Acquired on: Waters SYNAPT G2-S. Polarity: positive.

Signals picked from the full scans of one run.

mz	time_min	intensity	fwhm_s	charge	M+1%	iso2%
431.056	1.10	2.4e2	2	-	-	-
447.079	1.11	3.6e2	2	-	-	-
158.083	1.11	3.3e2	1	-	-	-
107.077	1.11	2.8e2	1	-	-	-
173.068	1.11	2.4e2	3	-	-	-
356.038	1.11	3.6e2	1	-	-	-
162.087	1.11	3.4e2	1	-	-	-
189.111	1.11	3.2e2	1	-	-	-
109.093	1.11	3.1e2	1	-	-	-
205.142	1.11	3.0e2	1	-	-	-
95.078	1.11	2.6e2	5	-	-	-
520.091	1.11	3.0e2	1	-	-	-
163.099	1.11	2.8e2	1	-	-	-
121.018	1.12	2.6e2	1	-	-	-
136.065	1.12	2.5e2	1	-	-	-
251.100	1.12	3.1e2	1	-	-	-
220.158	1.12	3.0e2	1	-	-	-
213.144	1.12	2.5e2	1	-	-	-
155.057	1.12	3.8e2	1	-	-	-
130.020	1.12	3.8e2	2	-	-	-
81.063	1.12	3.2e2	2	-	-	-
139.065	1.12	3.1e2	1	-	-	-
135.104	1.12	2.6e2	1	-	-	-
249.161	1.12	2.4e2	1	-	-	-
97.093	1.12	2.5e2	1	-	-	-
250.093	1.13	3.3e2	1	-	-	-
149.047	1.13	2.9e2	1	-	-	-
193.142	1.13	2.6e2	1	-	-	-
91.047	1.13	4.0e2	1	-	-	-
107.041	1.13	3.9e2	1	-	-	-
123.033	1.13	3.2e2	1	-	-	-
205.142	1.13	3.4e2	1	-	-	-
135.069	1.13	3.1e2	1	-	-	-
203.162	1.14	2.8e2	2	-	-	-
163.061	1.14	4.2e2	1	-	-	-
174.112	1.14	2.7e2	2	-	-	-
282.027	1.14	2.6e2	3	-	-	-
136.064	1.14	2.8e2	2	-	-	-
181.071	1.14	2.5e2	2	-	-	-
119.076	1.14	4.3e2	2	-	-	-
153.078	1.14	3.4e2	2	-	-	-
147.105	1.14	2.7e2	3	-	-	-
133.054	1.15	4.3e2	1	-	-	-
125.048	1.15	3.2e2	1	-	-	-
430.051	1.15	4.3e2	2	-	-	-
161.119	1.15	3.9e2	1	-	-	-
109.056	1.15	3.3e2	1	-	-	-
107.077	1.15	2.8e2	1	-	-	-
251.099	1.15	2.5e2	2	-	-	-
157.088	1.15	2.4e2	2	-	-	-
121.056	1.15	3.7e2	1	-	-	-
79.048	1.15	3.3e2	1	-	-	-
170.080	1.15	3.3e2	1	-	-	-
163.025	1.15	2.8e2	3	-	-	-
199.164	1.15	2.7e2	3	-	-	-
139.064	1.15	2.4e2	2	-	-	-
504.062	1.16	3.4e2	2	1	43	-
357.037	1.16	2.9e2	2	-	-	-
158.085	1.16	3.2e2	1	-	-	-
193.142	1.16	3.0e2	1	-	-	-
141.044	1.16	2.8e2	1	-	-	-
135.069	1.17	2.8e2	1	-	-	-
520.098	1.17	2.7e2	2	-	-	-
203.126	1.17	4.2e2	1	-	-	-
177.078	1.17	2.9e2	1	-	-	-
81.063	1.17	3.3e2	1	-	-	-
133.090	1.17	2.6e2	2	-	-	-
129.057	1.17	2.5e2	2	-	-	-
446.081	1.18	4.4e2	5	-	-	-
430.047	1.18	3.8e2	1	-	-	-
163.135	1.18	2.5e2	1	-	-	-
279.069	1.19	4.3e2	2	-	-	-
109.092	1.19	4.4e2	1	-	-	-
282.026	1.19	3.2e2	1	-	-	-
195.084	1.19	2.8e2	1	-	-	-
91.048	1.19	3.8e2	1	-	-	-
163.097	1.19	3.0e2	1	-	-	-
121.018	1.19	4.1e2	1	-	-	-
446.086	1.20	2.9e2	1	-	-	-
209.136	1.20	2.7e2	1	-	-	-
220.160	1.20	2.5e2	3	-	-	-
119.076	1.20	4.3e2	2	-	-	-
153.078	1.20	2.8e2	1	-	-	-
249.163	1.20	2.4e2	1	-	-	-
163.025	1.21	4.3e2	2	-	-	-
174.114	1.21	3.1e2	3	-	-	-
431.050	1.21	3.5e2	2	-	-	-
158.083	1.21	2.7e2	1	-	-	-
139.101	1.21	3.1e2	1	-	-	-
159.125	1.21	2.7e2	2	-	-	-
505.059	1.21	2.5e2	2	-	-	-
79.048	1.22	3.5e2	1	-	-	-
155.071	1.22	2.7e2	1	-	-	-
173.118	1.22	2.6e2	1	-	-	-
187.132	1.22	2.4e2	1	-	-	-
117.059	1.22	3.0e2	1	-	-	-
357.035	1.22	2.9e2	2	-	-	-
430.045	1.22	3.0e2	1	-	-	-
123.033	1.23	3.8e2	1	-	-	-
125.049	1.23	3.3e2	2	-	-	-
519.088	1.23	3.1e2	1	-	-	-
117.062	1.23	2.7e2	2	-	-	-
109.055	1.23	2.6e2	1	-	-	-
151.061	1.23	3.1e2	1	-	-	-
121.054	1.23	3.0e2	1	-	-	-
169.076	1.23	2.7e2	2	-	-	-
149.047	1.24	2.8e2	2	-	-	-
504.066	1.24	2.8e2	1	-	-	-
205.142	1.24	3.2e2	1	-	-	-
130.022	1.24	2.6e2	2	-	-	-
446.086	1.24	4.3e2	1	-	-	-
203.162	1.24	2.5e2	4	-	-	-
153.078	1.25	2.4e2	1	-	-	-
109.056	1.25	3.5e2	4	-	-	-
430.058	1.25	2.7e2	2	-	-	-
179.049	1.25	2.8e2	2	-	-	-
235.150	1.25	4.0e2	2	-	-	-
91.047	1.25	3.7e2	4	-	-	-
139.100	1.25	2.8e2	1	-	-	-
195.083	1.26	2.6e2	2	-	-	-
169.073	1.29	3.5e2	2	-	-	-
95.078	1.29	3.3e2	3	-	-	-
162.085	1.29	2.9e2	2	-	-	-
105.061	1.29	2.9e2	5	-	-	-
223.150	1.29	2.8e2	3	-	-	-
158.083	1.29	2.6e2	3	-	-	-
228.215	1.29	2.4e2	2	-	-	-
135.106	1.29	2.6e2	4	-	-	-
161.119	1.30	4.0e2	1	-	-	-
340.989	1.30	3.6e2	1	-	-	-
209.136	1.30	2.6e2	2	-	-	-
520.095	1.30	2.8e2	2	-	-	-
88.015	1.30	2.4e2	1	-	-	-
151.063	1.30	3.2e2	1	-	-	-
163.025	1.31	3.2e2	3	-	-	-
131.075	1.31	3.1e2	2	-	-	-
283.024	1.31	2.5e2	1	-	-	-
79.048	1.31	3.4e2	3	-	-	-
447.079	1.31	2.9e2	2	1	30	-
97.094	1.31	2.8e2	2	-	-	-
177.076	1.31	3.7e2	2	-	-	-
193.106	1.31	2.6e2	1	-	-	-
162.041	1.31	2.5e2	1	-	-	-
105.025	1.31	4.1e2	2	-	-	-
95.078	1.31	3.1e2	1	-	-	-
136.065	1.31	2.8e2	1	-	-	-
167.094	1.31	2.4e2	1	-	-	-
430.051	1.32	4.1e2	7	-	-	-
111.035	1.32	2.8e2	1	-	-	-
207.120	1.32	2.6e2	2	-	-	-
139.065	1.32	2.5e2	1	-	-	-
282.028	1.32	2.8e2	3	-	-	-
195.086	1.32	2.7e2	1	-	-	-
431.047	1.32	2.7e2	6	-	-	-
220.160	1.32	3.7e2	2	-	-	-
111.071	1.32	3.6e2	1	-	-	-
193.143	1.32	3.2e2	1	-	-	-
504.065	1.32	2.6e2	2	-	-	-
121.055	1.32	2.5e2	1	-	-	-
135.068	1.33	2.6e2	1	-	-	-
129.059	1.33	2.6e2	5	-	-	-
179.048	1.33	3.4e2	4	-	-	-
81.063	1.33	2.9e2	2	-	-	-
519.092	1.33	4.3e2	1	-	-	-
121.018	1.33	3.0e2	1	-	-	-
153.079	1.33	3.0e2	2	-	-	-
123.108	1.33	2.8e2	1	-	-	-
446.075	1.33	2.8e2	1	-	-	-
137.084	1.34	2.7e2	1	-	-	-
109.093	1.34	2.4e2	2	-	-	-
209.133	1.34	3.7e2	1	-	-	-
357.037	1.34	2.4e2	2	-	-	-
340.984	1.34	2.4e2	2	-	-	-
174.114	1.34	3.5e2	2	-	-	-
117.061	1.34	2.6e2	3	-	-	-
159.103	1.35	3.7e2	2	-	-	-
177.076	1.35	2.6e2	3	-	-	-
163.027	1.35	2.6e2	3	-	-	-
72.038	1.35	2.5e2	1	-	-	-
135.033	1.35	3.6e2	1	-	-	-
177.043	1.35	2.7e2	1	-	-	-
79.049	1.35	3.2e2	1	-	-	-
104.040	1.35	3.0e2	1	-	-	-
207.016	1.35	2.7e2	1	-	-	-
109.056	1.36	2.6e2	1	-	-	-
221.136	1.36	3.4e2	1	-	-	-
203.160	1.36	2.9e2	2	-	-	-
125.050	1.36	2.8e2	1	-	-	-
119.075	1.36	3.6e2	1	-	-	-
147.031	1.36	2.4e2	1	-	-	-
136.010	1.37	3.1e2	1	-	-	-
221.134	1.37	3.8e2	1	-	-	-
159.101	1.37	3.3e2	1	-	-	-
231.192	1.38	2.4e2	1	-	-	-
446.083	1.38	4.4e2	3	-	-	-
79.048	1.38	2.9e2	1	-	-	-
105.061	1.38	2.5e2	1	-	-	-
203.125	1.39	2.7e2	1	-	-	-
447.078	1.39	3.3e2	2	-	-	-
431.048	1.39	3.1e2	1	-	-	-
